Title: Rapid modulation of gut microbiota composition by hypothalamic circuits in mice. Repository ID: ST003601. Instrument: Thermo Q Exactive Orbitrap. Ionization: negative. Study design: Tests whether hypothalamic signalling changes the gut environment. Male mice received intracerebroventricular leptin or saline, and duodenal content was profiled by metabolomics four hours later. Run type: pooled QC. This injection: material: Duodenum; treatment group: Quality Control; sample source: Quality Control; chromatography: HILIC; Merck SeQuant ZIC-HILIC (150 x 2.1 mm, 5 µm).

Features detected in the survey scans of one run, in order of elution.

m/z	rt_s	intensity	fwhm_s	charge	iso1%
135.9222	1206	2.7e4	22	-	-
228.9991	1209	1.9e5	26	-	-
257.8192	1212	1.5e5	58	-	-
197.8087	1212	9.5e4	26	-	-
195.8116	1212	7.3e4	61	-	-
92.9287	1212	6.6e4	103	-	-
153.0317	1212	3.4e4	35	-	-
172.9423	1212	2.5e4	32	-	-
240.9023	1215	7.3e4	26	-	-
213.8837	1219	1.4e5	16	-	-
194.0829	1219	4.0e4	35	-	-
141.0319	1219	3.3e4	26	-	-
145.0630	1222	2.5e5	64	-	-
116.0366	1222	2.2e5	16	-	-
189.9324	1222	1.4e5	26	-	-
186.8649	1222	7.1e4	39	-	-
453.3046	1222	5.1e4	142	-	-
185.8460	1222	4.1e4	67	-	-
232.9150	1225	7.8e4	67	-	-
98.0257	1225	5.0e4	83	-	-
173.0941	1225	4.1e4	93	-	-
243.0097	1225	2.8e4	35	-	-
242.9436	1228	3.6e5	48	-	-
225.9270	1228	2.5e5	64	-	-
208.9366	1228	2.0e5	64	-	-
310.9310	1228	1.2e5	45	-	-
235.9726	1228	6.9e4	22	-	-
198.9082	1228	5.5e4	74	-	-
188.9726	1228	5.4e4	26	-	-
210.9322	1228	4.9e4	39	-	-
304.2359	1228	3.8e4	19	-	-
388.8741	1228	2.8e4	42	-	-
91.0276	1232	4.7e5	35	-	-
164.9283	1232	2.3e5	51	-	-
218.9827	1232	2.0e5	42	-	-
304.9139	1232	1.9e5	26	-	-
146.9624	1232	1.5e5	26	-	-
286.9695	1232	8.9e4	42	-	-
166.9254	1232	5.9e4	48	-	-
372.9017	1232	5.3e4	39	-	-
236.9536	1232	4.9e4	35	-	-
293.9139	1232	3.3e4	29	-	-
338.8944	1232	2.5e4	13	-	-
191.9471	1235	4.8e5	48	-	-
91.0267	1235	3.2e5	19	-	-
259.9334	1235	1.6e5	45	-	-
90.9934	1235	1.2e5	71	-	-
320.8865	1235	7.3e4	48	-	-
276.9236	1235	7.1e4	45	-	-
389.8918	1235	4.6e4	29	-	-
159.0674	1235	3.6e4	39	-	-
90.9815	1238	4.9e5	32	-	-
187.0984	1238	9.9e4	32	-	-
321.9044	1238	7.8e4	29	-	-
178.9500	1238	6.3e4	32	-	-
152.9971	1238	3.6e4	71	-	-
183.9154	1238	3.3e4	45	-	-
126.0210	1238	2.9e4	16	-	-
181.9184	1241	8.8e4	71	-	-
82.9466	1241	3.8e4	29	-	-
174.0416	1241	3.0e4	45	-	-
90.9802	1244	3.3e5	23	-	-
303.9598	1244	5.1e4	32	-	-
132.0679	1244	3.5e4	71	-	-
91.0228	1248	9.4e4	39	-	-
327.9211	1254	5.2e4	93	-	-
260.9163	1257	2.9e4	26	-	-
118.9053	1260	7.0e4	126	-	-
137.0467	1260	5.8e4	64	-	-
181.0377	1260	4.4e4	29	-	-
142.9828	1260	4.2e4	32	-	-
156.0676	1260	4.1e4	65	-	-
237.9505	1260	3.5e4	55	-	-
92.0107	1264	1.1e5	434	-	-
131.0725	1264	7.6e4	203	-	-
327.0945	1264	5.1e4	29	-	-
72.9933	1264	5.1e4	113	-	-
246.9877	1264	3.8e4	77	-	-
200.0936	1264	2.9e4	39	-	-
153.9010	1264	2.7e4	26	-	-
172.9421	1267	4.5e4	19	-	-
116.9084	1267	3.9e4	32	-	-
114.9911	1267	3.8e4	29	-	-
122.0260	1270	1.3e5	492	-	-
115.0049	1270	5.2e4	90	-	-
62.9854	1270	3.6e4	103	-	-
197.8087	1273	1.2e5	13	-	-
195.8115	1273	9.0e4	13	-	-
168.8373	1273	4.0e4	19	-	-
147.9711	1276	3.3e4	35	-	-
224.0415	1276	3.0e4	26	-	-
91.9909	1280	6.4e4	52	-	-
141.0318	1280	2.8e4	48	-	-
185.0575	1280	2.5e4	29	-	-
68.9957	1283	3.0e5	13	-	-
141.8690	1283	2.3e5	64	-	-
88.0045	1283	6.8e4	13	-	-
240.9022	1283	5.5e4	84	-	-
178.9213	1283	5.5e4	125	-	-
182.9975	1286	1.1e5	193	-	-
162.9834	1286	4.9e4	32	-	-
292.9865	1286	4.0e4	23	-	-
325.2379	1286	3.0e4	19	-	-
82.9466	1293	5.6e4	71	-	-
140.0366	1293	5.4e4	202	-	-
187.9351	1293	4.9e4	68	-	-
248.8870	1293	4.4e4	68	-	-
243.0095	1293	3.3e4	16	-	-
105.0204	1296	6.0e5	501	-	-
159.0785	1296	7.5e4	36	-	-
313.2384	1296	7.3e4	36	-	-
175.0257	1296	4.3e4	193	-	-
302.9420	1296	3.6e4	45	-	-
196.9212	1296	3.0e4	36	-	-
197.8085	1299	3.4e5	13	-	-
195.8115	1299	2.7e5	13	-	-
199.8056	1299	1.9e5	13	-	-
125.0256	1299	1.2e5	20	-	-
187.8734	1299	7.1e4	74	-	-
165.8376	1299	5.3e4	200	-	-
189.8706	1299	4.8e4	90	-	-
69.0094	1299	4.1e4	93	-	-
172.0624	1299	3.1e4	39	-	-
220.9625	1299	3.0e4	26	-	-
155.0473	1299	2.7e4	16	-	-
238.9320	1302	5.9e4	26	-	-
141.0205	1302	3.0e4	29	-	-
173.0940	1306	4.4e4	29	-	-
182.9829	1309	1.0e5	42	-	-
163.0260	1312	5.9e5	13	-	-
209.0672	1312	3.8e5	16	-	-
195.0517	1312	2.9e5	13	-	-
179.0570	1312	2.9e5	16	-	-
164.0725	1312	2.5e5	13	-	-
148.0449	1312	2.3e5	19	-	-
193.0360	1312	1.5e5	29	-	-
165.0424	1312	1.5e5	61	-	-
123.0627	1312	1.2e5	16	-	-
239.0778	1312	1.1e5	26	-	-
224.0414	1312	1.1e5	10	-	-
219.0150	1312	1.1e5	23	-	-
197.0673	1312	9.4e4	45	-	-
74.0249	1312	9.1e4	19	-	-
147.0310	1312	8.4e4	29	-	-
146.0292	1312	8.2e4	23	-	-
151.0623	1312	7.4e4	23	-	-
453.2857	1312	6.2e4	289	-	-
177.0412	1312	6.1e4	36	-	-
132.0678	1312	5.9e4	77	-	-
135.0519	1312	3.9e4	23	-	-
163.9300	1312	3.8e4	58	-	-
161.0466	1315	4.0e5	13	-	-
68.9958	1315	3.4e5	16	-	-
255.8219	1315	3.3e5	29	-	-
195.8115	1315	3.3e5	13	-	-
257.8192	1315	3.0e5	42	-	-
101.0254	1315	2.0e5	16	-	-
158.0581	1315	1.6e5	84	-	-
199.8875	1315	6.7e4	135	-	-
226.0654	1315	6.3e4	51	-	-
172.0988	1315	3.3e4	45	-	-
90.9806	1319	4.3e5	32	-	-
187.8531	1319	6.6e4	74	-	-
180.0674	1319	4.4e4	125	-	-
295.2277	1319	4.2e4	52	-	-
181.0727	1319	4.1e4	103	-	-
114.9911	1319	3.6e4	55	-	-
182.9863	1322	3.1e5	32	-	-
159.9663	1322	4.1e4	80	-	-
135.9722	1322	3.8e4	48	-	-
177.9064	1322	3.3e4	32	-	-
91.0204	1328	7.2e4	68	-	-
192.8563	1328	3.4e4	26	-	-
90.9825	1331	3.0e5	19	-	-
82.9465	1331	5.1e4	54	-	-
91.0277	1335	4.5e5	26	-	-
146.9398	1335	2.1e5	470	-	-
188.9500	1335	8.5e4	74	-	-
146.9734	1335	6.5e4	48	-	-
289.9018	1335	5.8e4	103	-	-
206.9223	1335	4.9e4	148	-	-
216.8843	1335	4.6e4	51	-	-
126.0209	1335	4.6e4	122	-	-
227.0777	1335	4.4e4	58	-	-
217.8779	1335	4.3e4	29	-	-
325.2387	1335	4.2e4	77	-	-
98.0258	1335	3.8e4	22	-	-
90.9802	1338	2.4e5	19	-	-
90.9931	1338	1.3e5	61	-	-
84.9436	1338	5.3e4	90	-	-
172.8311	1341	9.3e4	22	-	-
248.8870	1341	5.6e4	32	-	-
343.8938	1341	4.6e4	125	-	-
142.9829	1341	4.6e4	71	-	-
191.8628	1341	4.4e4	74	-	-
155.8753	1341	4.4e4	177	-	-
173.0576	1341	3.3e4	29	-	-
199.1094	1341	2.6e4	22	-	-
68.9958	1344	3.2e5	54	-	-
129.0570	1344	2.7e5	835	-	-
